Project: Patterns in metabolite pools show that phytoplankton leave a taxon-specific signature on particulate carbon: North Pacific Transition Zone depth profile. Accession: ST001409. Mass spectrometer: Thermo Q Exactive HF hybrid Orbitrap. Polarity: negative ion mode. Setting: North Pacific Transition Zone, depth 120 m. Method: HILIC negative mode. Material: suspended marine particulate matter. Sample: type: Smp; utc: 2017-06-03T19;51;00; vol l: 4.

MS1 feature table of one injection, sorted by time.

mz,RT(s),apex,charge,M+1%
61.004,1264,1.9e5,-,-
60.978,1264,1.5e5,-,-
171.138,1264,1.2e5,-,-
131.035,1265,3.2e5,-,-
108.019,1265,2.7e5,-,-
175.062,1265,2.1e5,-,-
189.078,1265,1.7e5,-,-
173.046,1266,1.0e5,-,-
107.933,1267,1.6e5,-,-
160.051,1267,1.3e5,-,-
61.027,1268,3.6e5,-,-
130.983,1268,1.0e5,-,-
60.957,1270,2.1e5,-,-
226.054,1270,1.4e5,-,-
151.051,1273,8.9e4,-,-
123.019,1273,8.6e4,-,-
125.899,1273,4.0e5,-,-
61.009,1273,1.8e5,-,-
61.007,1273,1.7e5,-,-
149.046,1274,1.3e5,-,-
256.922,1276,9.4e4,-,-
121.051,1278,2.5e5,-,-
147.067,1278,1.9e5,-,-
157.051,1278,1.9e5,-,-
61.010,1278,1.4e5,-,-
159.067,1279,2.2e5,-,-
108.019,1279,2.2e5,-,-
119.024,1279,1.9e5,-,-
283.265,1279,1.6e5,-,-
144.056,1279,1.5e5,-,-
161.046,1279,8.3e4,-,-
226.054,1280,1.3e5,-,-
87.019,1281,1.0e5,-,-
66.009,1282,3.5e5,-,-
60.979,1282,1.8e5,-,-
177.078,1282,1.3e5,-,-
164.046,1282,1.2e5,-,-
85.028,1282,1.0e5,-,-
60.967,1283,3.3e5,-,-
227.541,1283,2.0e5,-,-
